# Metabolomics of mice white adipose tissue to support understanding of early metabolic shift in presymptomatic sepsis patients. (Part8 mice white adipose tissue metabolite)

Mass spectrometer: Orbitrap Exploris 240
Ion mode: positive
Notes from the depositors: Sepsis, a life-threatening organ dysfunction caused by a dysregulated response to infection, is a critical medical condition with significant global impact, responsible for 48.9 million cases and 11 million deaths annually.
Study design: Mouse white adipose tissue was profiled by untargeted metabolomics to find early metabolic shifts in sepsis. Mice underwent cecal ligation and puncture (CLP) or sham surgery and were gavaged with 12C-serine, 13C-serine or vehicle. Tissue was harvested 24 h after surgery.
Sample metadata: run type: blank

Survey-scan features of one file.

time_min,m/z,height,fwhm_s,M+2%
8.49,343.295,3.2e6,3,-
8.49,365.278,6.9e5,3,-
8.52,280.248,8.6e5,3,-
8.52,263.222,4.9e5,4,-
8.53,299.162,3.2e6,3,-
8.53,161.096,3.1e6,3,-
8.53,277.180,2.7e6,3,-
8.53,354.285,2.0e6,3,-
8.53,203.107,1.6e6,3,-
8.53,221.117,1.3e6,4,-
8.53,238.144,6.5e5,3,-
8.62,235.169,1.1e6,3,-
8.62,256.300,8.1e5,5,-
8.63,302.305,4.4e6,3,-
8.67,245.175,6.3e6,4,-
8.67,115.039,4.6e6,4,-
8.67,171.102,3.0e6,4,-
8.67,267.157,7.7e5,4,-
8.67,189.112,6.7e5,3,-
8.67,87.044,6.3e5,4,-
8.67,129.055,5.9e5,4,-
8.69,682.290,5.8e5,59,-
8.69,337.235,5.2e5,3,-
8.69,297.242,4.8e5,4,-
8.69,332.280,4.6e5,3,-
8.70,382.295,4.7e5,3,-
8.72,315.264,8.1e5,6,-
8.76,212.201,5.0e5,3,-
8.77,249.185,3.1e6,4,-
8.77,161.096,5.2e5,5,-
8.79,87.080,3.0e7,13,-
8.79,581.232,4.7e5,5,-
8.80,430.346,3.6e8,4,5
8.80,377.299,4.0e7,4,4
8.80,359.288,1.2e7,4,2
8.80,435.302,1.1e7,5,5
8.80,395.309,8.4e6,4,4
8.80,358.282,7.6e6,4,-
8.80,467.239,2.3e6,4,-
8.80,540.269,2.1e6,4,-
8.80,879.551,2.1e6,3,16
8.80,863.586,1.7e6,3,27
8.80,444.362,1.3e6,5,-
8.80,93.628,1.3e6,3,-
8.80,94.180,9.6e5,3,-
8.80,451.276,9.6e5,5,-
8.80,413.320,7.8e5,3,-
8.80,807.622,7.7e5,3,-
8.80,824.625,7.6e5,3,-
8.80,412.336,7.0e5,4,-
8.80,474.354,6.0e5,5,-
8.80,839.641,5.1e5,3,-
8.80,499.264,4.9e5,3,-
8.80,840.644,4.8e5,3,-
8.81,842.659,1.8e8,3,16
8.81,825.633,4.9e7,3,17
8.81,847.615,2.5e7,3,15
8.81,93.630,7.9e6,3,-
8.81,202.078,5.2e6,3,-
8.81,93.741,4.1e6,3,-
8.81,429.340,3.0e6,4,-
8.81,841.653,2.9e6,3,-
8.81,376.293,1.8e6,4,-
8.81,315.301,1.5e6,4,-
8.81,203.086,1.4e6,3,-
8.81,93.853,1.1e6,3,-
8.81,213.149,8.6e5,5,-
8.81,657.427,8.0e5,3,-
8.81,513.245,6.3e5,4,-
8.81,868.656,5.4e5,4,-
8.81,878.546,5.1e5,3,-
8.81,613.169,4.6e5,5,-
8.83,101.096,5.5e6,12,-
8.83,316.321,6.9e5,3,-
8.83,646.437,4.8e5,3,-
8.84,458.342,2.4e6,3,-
8.84,783.553,1.6e6,3,-
8.84,778.597,8.9e5,3,-
8.84,267.172,4.9e5,7,-
8.85,331.248,1.3e7,3,-
8.85,310.310,1.3e6,9,-
8.85,257.211,1.2e6,3,-
8.85,366.285,8.2e5,3,-
8.85,349.258,7.3e5,3,-
8.86,371.240,1.4e7,3,3
8.86,313.143,8.0e6,3,3
8.86,205.086,5.1e6,4,-
8.86,91.054,3.9e6,3,-
8.86,335.125,1.2e6,3,-
8.86,387.214,6.3e5,3,-
8.86,248.258,4.6e5,4,-
8.87,265.216,4.7e5,3,-
8.88,149.023,7.6e6,5,-
8.88,279.159,6.6e6,3,-
8.88,244.227,6.0e6,3,-
8.88,163.039,1.7e6,5,-
8.88,266.209,1.2e6,3,-
8.88,195.102,4.8e5,4,-
8.89,269.247,4.6e5,5,-
8.92,259.190,5.1e6,3,-
8.92,361.222,1.8e6,4,-
8.92,383.204,8.2e5,3,-
8.92,129.055,6.4e5,3,-
8.92,203.128,4.7e5,4,-
8.94,389.112,4.8e6,3,17
8.94,297.082,4.4e6,3,-
8.94,223.064,2.0e6,3,-
8.94,222.183,1.4e6,3,-
8.94,371.101,1.1e6,3,14
8.94,167.055,1.1e6,3,-
8.94,298.082,9.2e5,3,-
8.94,299.062,6.2e5,3,-
8.94,299.078,6.0e5,3,-
8.94,149.045,5.7e5,3,-
8.95,200.201,1.1e7,3,-
8.98,149.023,1.7e7,3,-
8.98,279.159,1.4e7,4,-
8.98,205.086,1.4e7,4,-
8.98,163.039,4.6e6,4,-
8.98,301.141,3.6e6,4,-
8.98,233.211,5.2e5,3,-
8.98,181.050,4.5e5,4,-
9.00,87.080,2.4e7,3,-
9.00,185.117,2.1e6,5,-
9.01,399.235,5.9e5,4,-
9.03,271.227,1.4e6,5,-
9.04,285.242,8.7e5,5,-
9.05,297.204,3.0e6,3,-
9.05,275.222,7.6e5,4,-
9.07,257.211,4.1e6,5,-
9.07,191.086,1.9e6,4,-
9.07,292.284,7.0e5,3,-
9.07,275.258,6.5e5,4,-
9.08,349.258,1.3e7,5,3
9.08,366.285,1.1e7,5,3
9.08,380.301,1.8e6,5,-
9.08,392.281,6.1e5,6,-
9.08,397.237,6.1e5,5,-
9.09,371.240,6.5e7,5,3
9.09,331.248,4.0e7,4,3
9.09,87.080,2.8e7,7,-
9.09,387.214,3.6e6,5,7
9.09,719.491,8.2e5,3,-
9.11,101.096,5.4e6,12,-
9.11,321.167,5.7e5,4,-
9.12,297.082,7.1e5,5,-
9.13,200.201,1.1e6,5,-
9.14,416.367,2.9e6,4,-
9.14,363.320,7.3e5,4,-
9.14,421.323,5.8e5,4,-
9.18,247.227,8.1e5,7,-
9.19,440.268,2.5e6,3,-
9.19,423.241,6.0e5,4,-
9.20,336.311,2.2e6,4,-
9.20,443.205,2.2e6,4,-
9.20,421.223,1.3e6,4,-
9.20,416.268,1.0e6,4,-
9.20,459.179,9.4e5,4,-
9.20,319.284,8.2e5,4,-
9.20,788.093,7.2e5,9,-
9.21,291.253,1.3e6,8,-
9.21,834.216,6.6e5,10,-
9.21,308.280,5.6e5,8,-
9.21,335.279,5.3e5,8,-
9.22,709.284,6.2e5,7,-
9.22,352.306,4.9e5,8,-
9.23,273.185,1.5e6,4,-
9.23,746.509,7.7e5,11,-
9.24,746.457,9.5e5,5,-
9.24,746.615,8.2e5,7,-
9.24,787.816,5.1e5,12,-
9.25,87.080,3.0e7,12,-
9.25,394.280,1.2e6,5,-
9.25,746.563,1.1e6,6,-
9.25,746.668,5.7e5,8,-
9.25,834.332,4.9e5,6,-
9.25,709.435,4.7e5,12,-
9.26,297.204,4.3e7,5,2
9.26,257.211,2.6e7,3,2
9.26,275.222,2.0e7,3,2
9.26,399.235,3.7e6,5,-
9.26,571.418,2.3e6,3,-
9.26,183.174,2.2e6,4,-
9.26,313.178,2.1e6,5,-
9.26,359.243,1.9e6,4,-
9.26,787.870,6.6e5,10,-
9.26,709.235,5.7e5,10,-
9.26,709.385,5.2e5,5,-
9.26,579.404,5.0e5,3,-
9.26,95.085,4.7e5,5,-
9.27,292.248,1.4e6,3,-
9.27,787.982,9.6e5,3,-
9.27,834.274,6.1e5,13,-
9.27,834.157,5.4e5,8,-
9.27,318.244,4.9e5,3,-
9.27,834.568,4.7e5,3,-
9.28,380.337,3.2e6,4,-
9.28,460.294,3.1e6,4,-
9.28,487.231,1.2e6,4,-
9.28,465.249,1.1e6,4,-
